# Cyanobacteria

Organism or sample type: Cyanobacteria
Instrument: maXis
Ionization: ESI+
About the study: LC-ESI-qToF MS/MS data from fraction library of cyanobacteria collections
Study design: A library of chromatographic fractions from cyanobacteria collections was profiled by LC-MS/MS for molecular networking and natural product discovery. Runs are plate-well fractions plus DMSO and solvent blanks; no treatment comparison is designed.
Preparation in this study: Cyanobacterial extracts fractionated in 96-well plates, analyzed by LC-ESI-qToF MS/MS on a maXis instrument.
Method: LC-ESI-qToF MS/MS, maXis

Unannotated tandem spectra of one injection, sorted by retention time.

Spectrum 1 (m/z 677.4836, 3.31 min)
mass_to_charge = [297.141, 341.207, 342.176, 342.212, 343.190, 343.220, 344.224, 345.203, 346.204, 357.202, 358.204, 359.217, 360.221, 361.224]
rel_int = [0.032, 0.514, 0.035, 0.122, 0.063, 0.076, 0.026, 0.170, 0.039, 0.038, 0.035, 1.000, 0.262, 0.051]

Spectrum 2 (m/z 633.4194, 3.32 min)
mass_to_charge = [133.100, 135.118, 140.833, 178.095, 227.141, 297.145, 298.149, 299.112, 299.149, 357.199, 358.204, 359.218, 360.223, 363.181]
rel_int = [0.020, 0.019, 0.019, 0.020, 0.032, 1.000, 0.162, 0.034, 0.026, 0.056, 0.045, 0.469, 0.120, 0.021]

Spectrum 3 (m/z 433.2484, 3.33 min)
mass_to_charge = [329.180, 332.165, 339.191, 341.170, 345.167, 355.193, 357.203, 359.219, 373.193, 381.212, 397.201, 401.190, 415.207, 431.202]
rel_int = [0.045, 0.059, 0.111, 0.096, 0.052, 0.103, 0.108, 1.000, 0.056, 0.057, 0.055, 0.093, 0.160, 0.300]

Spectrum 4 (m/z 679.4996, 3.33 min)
mass_to_charge = [315.193, 341.168, 341.207, 342.208, 343.183, 343.223, 344.188, 344.226, 345.202, 346.206, 357.202, 359.218, 360.221, 361.222]
rel_int = [0.014, 0.017, 0.062, 0.018, 0.017, 0.130, 0.018, 0.035, 0.109, 0.025, 0.040, 1.000, 0.264, 0.042]

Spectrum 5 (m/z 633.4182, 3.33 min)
mass_to_charge = [269.193, 297.145, 298.148, 299.150, 299.198, 315.197, 324.044, 357.201, 358.209, 359.219, 360.224, 361.222, 467.202, 544.237]
rel_int = [0.027, 1.000, 0.174, 0.034, 0.029, 0.027, 0.017, 0.059, 0.020, 0.404, 0.101, 0.028, 0.018, 0.018]

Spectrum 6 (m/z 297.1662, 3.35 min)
mass_to_charge = [128.061, 131.084, 133.100, 149.095, 155.086, 169.099, 180.088, 181.104, 183.116, 185.132, 194.105, 239.140, 253.194, 281.188]
rel_int = [0.495, 0.628, 0.511, 0.559, 0.553, 0.931, 0.458, 0.495, 0.931, 0.489, 0.516, 0.734, 1.000, 0.532]

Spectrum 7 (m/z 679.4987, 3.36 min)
mass_to_charge = [341.208, 342.211, 343.223, 344.229, 345.202, 346.205, 357.205, 359.219, 360.222, 361.223]
rel_int = [0.026, 0.015, 0.147, 0.028, 0.023, 0.013, 0.061, 1.000, 0.236, 0.044]

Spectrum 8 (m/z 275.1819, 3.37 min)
mass_to_charge = [143.085, 145.066, 145.101, 157.101, 159.113, 160.090, 183.116, 199.112, 211.147, 229.157, 230.162, 257.153, 257.194, 258.157]
rel_int = [0.087, 0.089, 0.086, 0.083, 0.088, 0.115, 0.089, 0.118, 0.106, 0.394, 0.103, 1.000, 0.100, 0.312]

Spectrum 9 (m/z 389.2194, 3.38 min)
mass_to_charge = [183.114, 254.166, 285.145, 311.125, 311.157, 325.135, 329.137, 339.159, 339.192, 345.130, 353.171, 355.186, 371.181, 387.178]
rel_int = [0.467, 0.350, 0.319, 1.000, 0.334, 0.322, 0.372, 0.464, 0.445, 0.290, 0.363, 0.681, 0.376, 0.748]

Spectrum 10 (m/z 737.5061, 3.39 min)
mass_to_charge = [343.222, 344.226, 357.199, 358.207, 359.218, 360.220, 375.211, 399.214, 400.214, 401.229, 402.230, 415.207, 416.209, 417.221]
rel_int = [0.184, 0.131, 0.206, 0.121, 1.000, 0.220, 0.158, 0.808, 0.315, 0.979, 0.296, 0.368, 0.149, 0.198]

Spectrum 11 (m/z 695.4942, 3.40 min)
mass_to_charge = [340.199, 341.207, 343.224, 344.228, 357.204, 358.207, 359.219, 360.221, 361.228, 373.196, 375.214, 376.218, 692.418, 693.429]
rel_int = [0.046, 0.076, 0.798, 0.172, 0.586, 0.194, 1.000, 0.274, 0.059, 0.141, 0.878, 0.206, 0.053, 0.042]

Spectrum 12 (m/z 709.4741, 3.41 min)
mass_to_charge = [299.160, 340.195, 341.203, 343.224, 344.225, 357.202, 358.208, 359.218, 360.223, 373.194, 375.213, 376.217, 387.179, 389.193]
rel_int = [0.147, 0.093, 0.079, 0.295, 0.155, 0.913, 0.350, 1.000, 0.203, 0.109, 0.926, 0.191, 0.221, 0.255]

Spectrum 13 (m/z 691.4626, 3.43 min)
mass_to_charge = [254.165, 283.166, 297.190, 339.193, 340.202, 341.208, 343.224, 355.188, 356.191, 357.204, 358.206, 359.219, 360.223, 375.215]
rel_int = [0.034, 0.040, 0.037, 0.151, 0.112, 0.053, 0.136, 0.065, 0.041, 1.000, 0.203, 0.542, 0.087, 0.142]

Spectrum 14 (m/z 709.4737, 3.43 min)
mass_to_charge = [299.163, 300.166, 339.191, 340.200, 357.203, 358.208, 359.219, 360.222, 361.232, 371.188, 373.196, 374.205, 375.215, 376.217]
rel_int = [0.402, 0.094, 0.059, 0.067, 0.547, 0.132, 1.000, 0.179, 0.056, 0.071, 0.107, 0.074, 0.495, 0.158]

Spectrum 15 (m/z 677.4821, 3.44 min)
mass_to_charge = [299.162, 338.241, 339.195, 341.206, 343.223, 344.229, 345.202, 357.202, 359.219, 360.223, 361.224, 399.214, 400.219, 401.228]
rel_int = [0.051, 0.048, 0.059, 0.193, 0.184, 0.041, 0.154, 0.221, 1.000, 0.204, 0.047, 0.098, 0.069, 0.067]

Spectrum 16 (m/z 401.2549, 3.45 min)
mass_to_charge = [155.085, 259.768, 283.200, 287.169, 293.084, 341.208, 342.210, 343.214, 357.205, 359.219, 360.221, 363.191, 364.200, 399.212]
rel_int = [0.043, 0.037, 0.042, 0.048, 0.052, 0.752, 0.174, 0.050, 0.056, 0.526, 0.205, 0.057, 0.042, 1.000]

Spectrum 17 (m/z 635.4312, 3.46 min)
mass_to_charge = [205.119, 283.204, 299.161, 300.166, 301.170, 301.216, 319.228, 357.203, 358.209, 359.220, 360.222, 361.224]
rel_int = [0.014, 0.012, 0.383, 0.092, 0.014, 0.021, 0.012, 0.024, 0.011, 1.000, 0.282, 0.039]

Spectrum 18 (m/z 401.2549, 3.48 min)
mass_to_charge = [149.098, 159.115, 167.082, 185.033, 323.199, 339.198, 341.206, 342.211, 357.208, 359.217, 360.221, 361.227, 385.230, 399.213]
rel_int = [0.032, 0.046, 0.038, 0.033, 0.057, 0.045, 0.334, 0.142, 0.058, 0.546, 0.155, 0.033, 0.033, 1.000]

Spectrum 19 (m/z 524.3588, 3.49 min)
mass_to_charge = [320.190, 329.192, 338.199, 338.700, 347.205, 347.707, 356.211, 356.711, 357.212, 357.713, 358.207, 358.706, 375.183, 393.195]
rel_int = [0.018, 0.030, 0.059, 0.027, 0.083, 0.056, 1.000, 0.485, 0.140, 0.017, 0.023, 0.015, 0.015, 0.018]

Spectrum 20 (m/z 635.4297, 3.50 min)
mass_to_charge = [299.162, 300.166, 301.168, 359.220, 360.223, 361.226]
rel_int = [0.332, 0.054, 0.012, 1.000, 0.235, 0.038]

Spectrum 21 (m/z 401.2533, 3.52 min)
mass_to_charge = [145.100, 284.213, 341.208, 342.210, 344.225, 346.703, 355.195, 359.219, 360.221, 361.217, 362.192, 373.142, 384.223, 399.215]
rel_int = [0.054, 0.055, 1.000, 0.234, 0.068, 0.057, 0.132, 0.959, 0.215, 0.066, 0.054, 0.055, 0.084, 0.185]

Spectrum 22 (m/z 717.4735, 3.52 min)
mass_to_charge = [283.208, 301.216, 319.224, 337.235, 356.210, 359.218, 363.189, 379.189, 379.249, 381.201, 382.205, 383.204, 401.227, 697.424]
rel_int = [0.026, 0.026, 0.019, 0.028, 0.050, 0.035, 0.036, 0.022, 0.026, 1.000, 0.216, 0.042, 0.038, 0.024]

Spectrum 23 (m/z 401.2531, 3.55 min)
mass_to_charge = [157.103, 207.109, 313.171, 341.207, 342.209, 343.223, 344.227, 359.217, 360.223, 363.185, 364.214, 369.208, 381.204, 399.214]
rel_int = [0.130, 0.120, 0.123, 1.000, 0.163, 0.569, 0.135, 0.837, 0.313, 0.143, 0.110, 0.125, 0.128, 0.537]

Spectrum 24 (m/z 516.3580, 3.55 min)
mass_to_charge = [329.195, 338.197, 338.700, 339.709, 347.206, 347.708, 348.214, 348.718, 356.209, 356.711, 357.211, 357.709, 375.182, 409.172]
rel_int = [0.029, 0.088, 0.048, 0.036, 0.136, 0.072, 0.070, 0.068, 1.000, 0.441, 0.157, 0.055, 0.030, 0.030]

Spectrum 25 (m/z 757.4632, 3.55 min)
mass_to_charge = [235.094, 286.180, 359.216, 360.224, 389.190, 401.226, 417.223, 419.203, 419.235, 421.186, 422.192, 439.194, 711.404, 712.406]
rel_int = [0.114, 0.129, 1.000, 0.226, 0.149, 0.362, 0.230, 0.153, 0.276, 0.354, 0.292, 0.234, 0.135, 0.172]

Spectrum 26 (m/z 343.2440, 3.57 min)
mass_to_charge = [263.174, 341.209]
rel_int = [0.012, 1.000]

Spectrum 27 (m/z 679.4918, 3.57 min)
mass_to_charge = [339.192, 341.207, 342.212, 343.224, 344.225, 357.203, 358.206, 359.218, 360.222, 361.224, 677.438]
rel_int = [0.010, 0.042, 0.027, 0.147, 0.023, 0.548, 0.144, 1.000, 0.226, 0.039, 0.011]

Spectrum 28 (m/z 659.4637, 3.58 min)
mass_to_charge = [339.188, 341.208, 342.212, 343.224, 344.227, 500.328]
rel_int = [0.013, 0.338, 0.080, 1.000, 0.135, 0.012]

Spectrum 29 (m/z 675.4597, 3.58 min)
mass_to_charge = [339.190, 341.208, 342.211, 343.224, 344.228, 355.187, 356.191, 357.203, 358.205, 359.218, 360.221]
rel_int = [0.026, 0.045, 0.012, 0.124, 0.022, 0.028, 0.015, 1.000, 0.183, 0.360, 0.059]

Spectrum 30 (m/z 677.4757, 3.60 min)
mass_to_charge = [339.194, 341.207, 343.224, 344.226, 355.187, 357.204, 358.206, 359.218, 360.223]
rel_int = [0.023, 0.016, 0.151, 0.037, 0.024, 1.000, 0.197, 0.249, 0.056]

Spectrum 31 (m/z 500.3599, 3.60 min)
mass_to_charge = [283.204, 322.205, 323.209, 331.207, 331.718, 339.214, 340.211, 340.718, 341.223, 349.220, 349.719, 359.185, 377.211, 491.320]
rel_int = [0.446, 0.259, 0.313, 0.538, 0.595, 0.313, 1.000, 0.573, 0.294, 0.991, 0.297, 0.282, 0.259, 0.430]

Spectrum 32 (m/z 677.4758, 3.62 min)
mass_to_charge = [297.183, 339.195, 341.211, 343.224, 344.227, 345.202, 345.233, 355.185, 356.193, 357.203, 358.207, 359.218, 360.221, 361.222]
rel_int = [0.013, 0.034, 0.019, 0.126, 0.027, 0.012, 0.016, 0.038, 0.019, 1.000, 0.239, 0.227, 0.058, 0.011]

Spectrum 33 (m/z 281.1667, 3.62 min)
mass_to_charge = [105.067, 117.069, 119.084, 149.094, 155.082, 157.101, 166.073, 167.087, 169.101, 181.098, 185.133, 193.098, 241.155, 265.197]
rel_int = [0.620, 0.528, 0.552, 0.583, 0.718, 0.761, 0.681, 0.589, 0.773, 1.000, 0.528, 0.583, 0.589, 0.865]

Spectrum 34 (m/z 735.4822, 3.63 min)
mass_to_charge = [339.193, 341.208, 343.223, 355.187, 357.204, 358.207, 359.217, 360.219, 399.217, 401.230, 402.231, 403.235, 415.206, 417.224]
rel_int = [0.021, 0.046, 0.019, 0.021, 1.000, 0.196, 0.109, 0.020, 0.043, 0.385, 0.109, 0.019, 0.018, 0.028]

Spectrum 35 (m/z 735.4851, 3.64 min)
mass_to_charge = [339.193, 341.206, 355.187, 356.193, 357.203, 358.206, 359.216, 360.219, 361.228, 399.214, 401.229, 402.232, 403.236, 417.224]
rel_int = [0.023, 0.045, 0.035, 0.020, 1.000, 0.213, 0.160, 0.031, 0.012, 0.021, 0.397, 0.125, 0.023, 0.020]

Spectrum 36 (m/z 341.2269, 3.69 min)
mass_to_charge = [105.072, 171.120, 173.133, 174.130, 181.098, 199.146, 223.148, 236.158, 265.194, 281.194, 283.207, 302.216, 325.209, 339.195]
rel_int = [0.483, 0.546, 0.701, 0.396, 0.454, 0.471, 0.442, 0.511, 0.782, 0.466, 1.000, 0.448, 0.534, 0.856]

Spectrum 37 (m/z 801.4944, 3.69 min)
mass_to_charge = [203.144, 283.205, 341.208, 359.214, 363.188, 366.222, 401.229, 417.223, 418.225, 423.211, 424.212, 425.215, 429.188, 463.231]
rel_int = [0.042, 0.046, 0.089, 0.054, 0.165, 0.048, 0.111, 0.076, 0.058, 1.000, 0.250, 0.064, 0.055, 0.043]

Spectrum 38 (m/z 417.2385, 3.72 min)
mass_to_charge = [119.082, 159.083, 181.101, 185.154, 235.151, 308.178, 339.192, 341.207, 346.706, 355.195, 357.202, 358.204, 388.401, 415.211]
rel_int = [0.154, 0.136, 0.170, 0.144, 0.190, 0.144, 0.136, 0.571, 0.141, 0.329, 0.902, 0.172, 0.157, 1.000]

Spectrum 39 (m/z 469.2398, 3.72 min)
mass_to_charge = [301.217, 319.221, 321.169, 341.205, 342.220, 363.193, 364.188, 371.131, 401.229, 402.233, 403.225, 423.209, 424.216, 467.204]
rel_int = [0.111, 0.104, 0.109, 0.227, 0.137, 0.185, 0.097, 0.123, 1.000, 0.261, 0.132, 0.509, 0.318, 0.113]

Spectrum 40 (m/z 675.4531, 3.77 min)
mass_to_charge = [339.191, 340.200, 341.208, 342.210, 343.222, 344.222, 355.184, 356.192, 357.203, 358.206, 359.219, 360.222, 361.235, 526.305]
rel_int = [0.119, 0.054, 0.895, 0.258, 0.124, 0.073, 0.194, 0.093, 1.000, 0.248, 0.322, 0.109, 0.097, 0.048]

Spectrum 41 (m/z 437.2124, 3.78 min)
mass_to_charge = [248.120, 281.187, 344.230, 357.202, 359.215, 360.217, 361.235, 365.291, 386.144, 397.194, 398.209, 399.217, 401.235, 434.286]
rel_int = [0.159, 0.203, 0.221, 1.000, 0.388, 0.164, 0.432, 0.156, 0.164, 0.271, 0.229, 0.174, 0.182, 0.216]

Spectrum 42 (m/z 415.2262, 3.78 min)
mass_to_charge = [119.085, 134.074, 134.990, 135.081, 148.080, 281.142, 284.215, 295.134, 315.159, 339.192, 340.203, 341.208, 383.201, 413.187]
rel_int = [1.000, 0.173, 0.178, 0.354, 0.170, 0.175, 0.155, 0.152, 0.167, 0.418, 0.225, 0.632, 0.178, 0.374]

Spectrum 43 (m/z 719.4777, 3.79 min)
mass_to_charge = [339.192, 340.192, 341.207, 342.217, 343.223, 344.229, 357.204, 385.238, 387.247, 399.213, 400.218, 401.229, 402.234, 403.237]
rel_int = [0.104, 0.046, 0.211, 0.052, 0.203, 0.043, 0.050, 0.042, 0.041, 1.000, 0.321, 0.602, 0.203, 0.051]

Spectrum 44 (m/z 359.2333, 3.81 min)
mass_to_charge = [158.104, 181.099, 182.108, 194.107, 197.133, 269.186, 281.190, 283.207, 299.197, 319.228, 327.189, 339.185, 343.223, 357.202]
rel_int = [0.181, 0.172, 0.201, 0.190, 0.177, 0.268, 0.248, 0.246, 0.197, 0.197, 0.237, 0.268, 0.262, 1.000]

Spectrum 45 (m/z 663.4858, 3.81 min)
mass_to_charge = [196.091, 294.942, 296.845, 339.186, 339.211, 340.195, 341.207, 342.211, 343.223, 344.226, 345.231, 359.218, 361.226, 661.433]
rel_int = [0.013, 0.012, 0.011, 0.017, 0.018, 0.028, 0.149, 0.044, 1.000, 0.259, 0.037, 0.024, 0.014, 0.012]

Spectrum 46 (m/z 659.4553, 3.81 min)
mass_to_charge = [265.196, 273.039, 321.204, 339.191, 340.196, 341.207, 342.211, 342.253, 343.223, 344.227, 345.235, 401.238, 503.674, 659.446]
rel_int = [0.026, 0.021, 0.020, 0.208, 0.068, 0.510, 0.126, 0.022, 1.000, 0.118, 0.042, 0.025, 0.020, 0.024]

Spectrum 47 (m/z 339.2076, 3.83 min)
mass_to_charge = [145.097, 147.117, 167.034, 167.080, 173.132, 175.109, 187.107, 228.147, 285.219, 299.164, 301.215, 319.228, 337.177, 337.227]
rel_int = [0.673, 0.479, 0.412, 0.395, 0.403, 0.588, 0.387, 0.395, 0.933, 0.538, 0.403, 0.403, 1.000, 0.706]

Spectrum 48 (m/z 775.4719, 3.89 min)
mass_to_charge = [107.968, 324.159, 342.202, 397.199, 399.213, 400.213, 401.227, 402.227, 403.174, 403.212, 403.243, 441.222, 442.218, 443.243]
rel_int = [0.069, 0.071, 0.092, 0.077, 1.000, 0.266, 0.643, 0.116, 0.066, 0.075, 0.079, 0.067, 0.083, 0.095]

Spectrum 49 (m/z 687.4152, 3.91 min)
mass_to_charge = [295.129, 313.127, 323.162, 324.164, 337.173, 338.181, 355.187, 356.191, 357.201, 358.203, 359.219, 385.228, 415.158, 415.206]
rel_int = [0.276, 0.058, 0.431, 0.054, 0.057, 0.057, 1.000, 0.363, 0.648, 0.143, 0.247, 0.052, 0.051, 0.054]

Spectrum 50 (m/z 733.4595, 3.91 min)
mass_to_charge = [295.129, 323.159, 339.189, 341.207, 343.221, 355.187, 356.191, 357.203, 358.207, 399.211, 400.216, 401.229, 402.232, 415.206]
rel_int = [0.127, 0.202, 0.080, 0.131, 0.099, 0.427, 0.071, 0.148, 0.121, 1.000, 0.320, 0.870, 0.170, 0.063]

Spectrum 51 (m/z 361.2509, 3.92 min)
mass_to_charge = [105.068, 143.084, 169.100, 185.135, 189.125, 195.115, 221.128, 229.156, 282.192, 283.202, 299.200, 317.209, 318.206, 359.219]
rel_int = [0.145, 0.117, 0.123, 0.130, 0.128, 0.120, 0.187, 0.111, 0.122, 0.144, 0.162, 0.190, 0.126, 1.000]

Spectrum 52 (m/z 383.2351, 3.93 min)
mass_to_charge = [131.083, 133.094, 187.107, 223.150, 269.228, 272.135, 323.197, 325.207, 339.184, 340.192, 341.203, 342.214, 367.216, 368.232]
rel_int = [0.464, 0.366, 0.569, 0.536, 0.353, 0.340, 1.000, 0.431, 0.451, 0.680, 0.484, 0.484, 0.366, 0.699]

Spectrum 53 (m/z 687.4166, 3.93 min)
mass_to_charge = [187.069, 295.131, 297.142, 323.161, 324.162, 325.206, 337.175, 338.180, 355.187, 356.190, 357.202, 358.210, 359.219, 373.197]
rel_int = [0.028, 0.049, 0.040, 0.544, 0.099, 0.026, 0.077, 0.027, 1.000, 0.170, 0.231, 0.037, 0.064, 0.034]

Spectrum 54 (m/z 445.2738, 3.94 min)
mass_to_charge = [155.002, 176.983, 239.076, 241.195, 245.098, 266.200, 301.228, 374.167, 383.218, 384.223, 385.235, 386.237, 418.180, 443.236]
rel_int = [0.716, 0.351, 0.396, 0.381, 0.403, 0.433, 0.388, 0.418, 0.463, 0.366, 0.940, 0.366, 0.403, 1.000]

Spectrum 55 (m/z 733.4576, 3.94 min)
mass_to_charge = [323.162, 324.163, 341.209, 355.188, 356.192, 357.200, 383.221, 399.214, 400.215, 401.227, 402.232, 403.179, 403.244, 415.204]
rel_int = [0.348, 0.122, 0.093, 0.777, 0.176, 0.116, 0.141, 1.000, 0.210, 0.622, 0.183, 0.096, 0.123, 0.114]

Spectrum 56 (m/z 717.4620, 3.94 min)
mass_to_charge = [323.159, 323.194, 324.163, 337.176, 355.188, 356.189, 357.200, 358.206, 359.215, 383.218, 384.222, 385.234, 386.234, 401.229]
rel_int = [0.143, 0.073, 0.070, 0.075, 0.398, 0.227, 0.142, 0.056, 0.061, 1.000, 0.170, 0.287, 0.066, 0.083]

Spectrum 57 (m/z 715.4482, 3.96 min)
mass_to_charge = [323.162, 323.193, 337.178, 341.205, 355.188, 356.191, 357.202, 358.208, 359.218, 373.195, 383.219, 384.221, 385.233, 399.213]
rel_int = [0.149, 0.067, 0.070, 0.041, 0.417, 0.052, 0.068, 0.056, 0.034, 0.042, 1.000, 0.230, 0.173, 0.054]

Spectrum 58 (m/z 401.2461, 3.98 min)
mass_to_charge = [111.081, 143.086, 145.104, 169.105, 223.147, 265.195, 283.203, 284.205, 301.215, 325.209, 339.154, 343.218, 357.204, 399.213]
rel_int = [0.088, 0.086, 0.090, 0.087, 0.113, 0.152, 0.283, 0.093, 0.147, 0.185, 0.098, 0.127, 0.190, 1.000]

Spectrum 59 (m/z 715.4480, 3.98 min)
mass_to_charge = [323.161, 323.197, 324.163, 337.177, 338.185, 355.186, 356.190, 357.199, 358.205, 383.218, 384.222, 385.234, 386.240, 399.209]
rel_int = [0.342, 0.117, 0.093, 0.145, 0.113, 0.790, 0.243, 0.327, 0.117, 1.000, 0.212, 0.409, 0.092, 0.167]

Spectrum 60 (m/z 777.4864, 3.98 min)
mass_to_charge = [323.160, 324.165, 337.174, 355.187, 356.190, 385.234, 386.238, 399.212, 400.221, 401.231, 443.242, 445.255, 446.258, 447.263]
rel_int = [0.165, 0.033, 0.051, 0.235, 0.064, 0.115, 0.039, 0.120, 0.036, 0.040, 0.036, 1.000, 0.252, 0.052]

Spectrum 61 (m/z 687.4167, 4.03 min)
mass_to_charge = [323.159, 323.193, 324.203, 325.214, 337.175, 341.204, 355.186, 356.192, 357.202, 359.217, 383.218, 384.222, 385.230, 510.304]
rel_int = [0.353, 0.100, 0.067, 0.103, 0.149, 0.108, 1.000, 0.111, 0.197, 0.128, 0.835, 0.375, 0.133, 0.057]

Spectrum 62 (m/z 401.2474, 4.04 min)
mass_to_charge = [101.002, 171.116, 265.193, 266.196, 283.206, 302.228, 323.197, 325.213, 326.217, 339.193, 341.206, 343.220, 359.216, 399.212]
rel_int = [0.144, 0.161, 0.148, 0.111, 0.307, 0.103, 0.175, 0.723, 0.110, 0.136, 0.272, 0.222, 0.188, 1.000]

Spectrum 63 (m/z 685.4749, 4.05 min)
mass_to_charge = [187.071, 246.052, 323.156, 323.197, 325.214, 328.234, 355.187, 356.193, 357.201, 383.218, 384.220, 385.233, 386.242, 387.247]
rel_int = [0.096, 0.081, 0.076, 0.124, 0.185, 0.125, 0.403, 0.181, 0.395, 1.000, 0.296, 0.263, 0.081, 0.124]

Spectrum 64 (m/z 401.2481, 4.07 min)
mass_to_charge = [152.065, 158.158, 299.197, 324.207, 325.209, 339.157, 339.190, 341.211, 359.218, 360.222, 383.217, 385.229, 386.233, 399.212]
rel_int = [0.420, 0.459, 0.497, 0.408, 0.656, 0.624, 0.701, 0.414, 0.516, 0.459, 0.509, 0.452, 0.885, 1.000]

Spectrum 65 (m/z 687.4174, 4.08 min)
mass_to_charge = [281.183, 337.172, 338.184, 343.220, 355.185, 356.188, 357.203, 358.209, 359.220, 383.215, 384.219, 385.240, 387.248, 401.231]
rel_int = [0.084, 0.142, 0.219, 0.093, 0.702, 0.242, 1.000, 0.191, 0.207, 0.107, 0.112, 0.093, 0.145, 0.151]

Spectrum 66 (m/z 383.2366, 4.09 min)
mass_to_charge = [123.076, 220.106, 281.136, 323.197, 325.216, 330.697, 339.901, 341.209, 342.204, 343.219, 345.252, 359.216, 360.225, 381.203]
rel_int = [0.157, 0.157, 0.159, 0.619, 0.178, 0.165, 0.162, 0.378, 0.173, 0.243, 0.192, 0.195, 0.392, 1.000]

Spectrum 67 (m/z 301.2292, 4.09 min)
mass_to_charge = [131.085, 133.100, 145.100, 156.091, 159.116, 171.116, 173.132, 189.123, 197.132, 199.145, 267.208, 283.205, 285.219, 299.200]
rel_int = [0.375, 0.340, 0.375, 0.375, 0.594, 0.354, 0.587, 0.427, 0.396, 0.778, 0.601, 0.858, 0.660, 1.000]

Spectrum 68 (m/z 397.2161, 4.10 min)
mass_to_charge = [175.109, 321.187, 323.161, 324.161, 339.156, 339.188, 341.209, 355.188, 356.190, 357.194, 359.220, 373.198, 374.203, 381.199]
rel_int = [0.054, 0.052, 0.053, 0.052, 0.089, 0.053, 0.054, 1.000, 0.262, 0.084, 0.066, 0.165, 0.065, 0.110]

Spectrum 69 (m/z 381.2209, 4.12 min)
mass_to_charge = [95.051, 107.050, 147.118, 161.143, 186.919, 197.133, 239.073, 267.211, 301.210, 321.181, 325.217, 341.205, 343.221, 359.221]
rel_int = [0.388, 0.356, 0.575, 0.356, 0.356, 0.788, 0.375, 0.506, 0.438, 0.907, 0.607, 0.569, 1.000, 0.875]

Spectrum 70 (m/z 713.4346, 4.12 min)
mass_to_charge = [337.174, 353.180, 355.187, 356.193, 357.202, 358.205, 359.217, 373.195, 381.202, 382.205, 383.217, 385.233, 399.212, 400.221]
rel_int = [0.091, 0.051, 0.579, 0.070, 1.000, 0.433, 0.230, 0.079, 0.320, 0.063, 0.320, 0.235, 0.105, 0.063]

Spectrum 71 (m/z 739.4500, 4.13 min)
mass_to_charge = [315.154, 361.176, 381.204, 382.204, 383.220, 384.224, 385.196, 385.231, 386.244, 399.213, 400.215, 401.229, 403.243, 405.258]
rel_int = [0.076, 0.134, 1.000, 0.157, 0.383, 0.130, 0.091, 0.385, 0.109, 0.583, 0.095, 0.087, 0.129, 0.089]

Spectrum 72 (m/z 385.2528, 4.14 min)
mass_to_charge = [123.047, 163.111, 185.135, 215.198, 285.216, 323.161, 325.214, 326.217, 328.232, 343.225, 359.213, 361.229, 382.205, 383.218]
rel_int = [0.129, 0.119, 0.117, 0.136, 0.136, 0.251, 0.520, 0.297, 0.140, 0.261, 0.171, 0.150, 0.416, 1.000]

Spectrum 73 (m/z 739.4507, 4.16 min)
mass_to_charge = [319.126, 323.194, 325.214, 361.178, 377.224, 381.202, 382.204, 383.220, 384.227, 385.234, 386.236, 399.214, 400.217, 402.231]
rel_int = [0.109, 0.084, 0.065, 0.080, 0.077, 1.000, 0.196, 0.604, 0.080, 0.668, 0.135, 0.302, 0.130, 0.060]

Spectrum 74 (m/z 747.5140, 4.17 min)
mass_to_charge = [285.219, 286.222, 325.211, 326.216, 329.207, 381.202, 382.208, 383.219, 384.221, 385.235, 386.238, 387.245, 388.246, 445.251]
rel_int = [0.033, 0.014, 0.102, 0.017, 0.015, 0.039, 0.037, 0.122, 0.065, 1.000, 0.216, 0.072, 0.015, 0.016]

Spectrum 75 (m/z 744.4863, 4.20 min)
mass_to_charge = [285.221, 323.159, 323.196, 325.214, 326.220, 381.202, 382.205, 383.219, 384.222, 385.234, 386.237, 387.240, 399.215, 400.215]
rel_int = [0.013, 0.013, 0.019, 0.094, 0.016, 0.131, 0.040, 0.240, 0.087, 1.000, 0.207, 0.036, 0.048, 0.017]

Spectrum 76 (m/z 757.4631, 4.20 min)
mass_to_charge = [281.152, 297.146, 327.232, 341.207, 375.209, 381.202, 383.217, 385.232, 397.201, 399.213, 400.218, 401.229, 402.232, 403.245]
rel_int = [0.080, 0.048, 0.050, 0.050, 0.044, 0.079, 0.047, 0.071, 0.093, 1.000, 0.310, 0.607, 0.164, 0.163]

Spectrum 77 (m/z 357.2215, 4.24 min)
mass_to_charge = [143.089, 197.130, 281.192, 297.144, 298.149, 299.201, 315.195, 325.174, 331.121, 332.115, 339.189, 340.191, 355.188, 355.274]
rel_int = [0.089, 0.099, 0.097, 1.000, 0.174, 0.193, 0.099, 0.108, 0.089, 0.086, 0.324, 0.144, 0.225, 0.111]

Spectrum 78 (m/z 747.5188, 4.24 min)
mass_to_charge = [258.099, 325.211, 326.217, 329.206, 383.217, 384.221, 385.233, 386.238, 387.180, 387.247, 391.732, 413.245, 415.201, 445.201]
rel_int = [0.033, 0.037, 0.045, 0.138, 0.086, 0.049, 1.000, 0.308, 0.042, 0.082, 0.032, 0.031, 0.038, 0.042]

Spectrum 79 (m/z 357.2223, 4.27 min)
mass_to_charge = [140.140, 183.115, 275.177, 282.198, 297.145, 297.180, 298.149, 299.156, 299.199, 331.117, 341.211, 349.139, 355.189, 355.280]
rel_int = [0.082, 0.086, 0.066, 0.072, 1.000, 0.086, 0.101, 0.082, 0.093, 0.081, 0.070, 0.077, 0.140, 0.066]

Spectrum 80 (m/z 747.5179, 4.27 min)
mass_to_charge = [325.211, 326.216, 329.206, 355.046, 359.225, 365.207, 367.225, 381.240, 385.234, 386.238, 387.248, 388.252, 401.193, 548.286]
rel_int = [0.136, 0.057, 0.045, 0.036, 0.036, 0.036, 0.038, 0.038, 1.000, 0.397, 0.176, 0.054, 0.037, 0.040]

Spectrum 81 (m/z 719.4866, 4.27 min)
mass_to_charge = [297.144, 298.148, 325.211, 340.196, 341.203, 355.188, 357.203, 358.212, 359.218, 385.235, 386.239, 387.248, 401.227, 403.244]
rel_int = [0.163, 0.088, 0.107, 0.112, 0.095, 0.188, 0.399, 0.088, 0.314, 1.000, 0.382, 0.099, 0.091, 0.112]

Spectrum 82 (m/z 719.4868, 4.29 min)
mass_to_charge = [325.183, 337.175, 341.207, 355.188, 356.190, 357.203, 358.204, 359.222, 360.225, 385.236, 386.243, 387.251, 401.231, 403.240]
rel_int = [0.077, 0.083, 0.083, 0.214, 0.102, 0.217, 0.120, 0.410, 0.088, 1.000, 0.172, 0.209, 0.087, 0.090]

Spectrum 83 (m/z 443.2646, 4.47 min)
mass_to_charge = [202.170, 267.120, 279.205, 314.121, 377.152, 379.196, 383.216, 385.230, 387.177, 398.158, 399.213, 401.205, 441.225, 441.305]
rel_int = [0.280, 0.274, 0.435, 0.285, 0.349, 0.274, 0.317, 0.817, 0.398, 0.435, 0.274, 0.366, 1.000, 0.452]

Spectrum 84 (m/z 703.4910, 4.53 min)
mass_to_charge = [144.088, 175.083, 226.952, 299.167, 323.192, 339.192, 341.205, 342.213, 343.219, 345.241, 354.183, 377.205, 385.233, 386.236]
rel_int = [0.108, 0.096, 0.110, 0.098, 0.130, 0.266, 0.977, 0.223, 0.230, 0.138, 0.100, 0.095, 1.000, 0.241]

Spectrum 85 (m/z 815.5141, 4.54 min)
mass_to_charge = [243.202, 302.774, 323.217, 369.217, 373.160, 382.215, 385.235, 386.236, 405.179, 443.241, 451.193, 453.217, 454.219, 455.144]
rel_int = [0.096, 0.083, 0.092, 0.092, 0.089, 0.083, 1.000, 0.512, 0.089, 0.197, 0.107, 0.494, 0.105, 0.083]

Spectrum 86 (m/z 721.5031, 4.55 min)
mass_to_charge = [299.162, 325.214, 339.190, 355.185, 356.188, 357.201, 358.203, 359.218, 360.222, 361.227, 385.234, 386.238, 387.240, 401.224]
rel_int = [0.103, 0.066, 0.143, 0.099, 0.054, 0.457, 0.081, 0.827, 0.236, 0.087, 1.000, 0.411, 0.082, 0.067]

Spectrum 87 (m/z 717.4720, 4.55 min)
mass_to_charge = [301.137, 325.213, 339.195, 341.208, 353.172, 355.187, 357.203, 358.207, 359.219, 360.222, 385.234, 386.237, 387.235, 401.232]
rel_int = [0.082, 0.169, 0.123, 0.097, 0.073, 0.261, 0.393, 0.119, 0.384, 0.070, 1.000, 0.220, 0.067, 0.067]

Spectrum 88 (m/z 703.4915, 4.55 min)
mass_to_charge = [159.129, 299.197, 307.204, 323.198, 325.210, 337.205, 339.189, 341.209, 342.211, 343.219, 385.182, 385.234, 386.238, 641.281]
rel_int = [0.088, 0.169, 0.094, 0.139, 0.195, 0.099, 0.351, 0.649, 0.166, 0.151, 0.082, 1.000, 0.189, 0.093]

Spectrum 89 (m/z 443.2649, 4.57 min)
mass_to_charge = [111.080, 120.087, 185.098, 199.146, 299.211, 359.185, 385.237, 386.238, 387.195, 401.203, 401.234, 419.215, 441.224, 441.285]
rel_int = [0.058, 0.057, 0.057, 0.062, 0.056, 0.065, 0.138, 0.056, 0.068, 0.067, 0.064, 0.067, 1.000, 0.075]

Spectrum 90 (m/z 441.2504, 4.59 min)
mass_to_charge = [105.073, 153.019, 157.100, 175.149, 197.135, 287.150, 332.197, 361.233, 381.200, 383.217, 384.224, 385.233, 401.211, 403.242]
rel_int = [0.453, 0.367, 0.580, 0.360, 0.373, 0.380, 0.467, 0.407, 0.467, 0.427, 0.400, 1.000, 0.367, 0.553]

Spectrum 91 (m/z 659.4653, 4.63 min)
mass_to_charge = [295.194, 323.193, 325.180, 328.226, 339.196, 340.203, 341.209, 342.211, 343.221, 355.194, 359.223, 360.224, 360.860, 645.413]
rel_int = [0.056, 0.082, 0.077, 0.056, 0.082, 0.145, 1.000, 0.308, 0.252, 0.056, 0.085, 0.055, 0.065, 0.055]
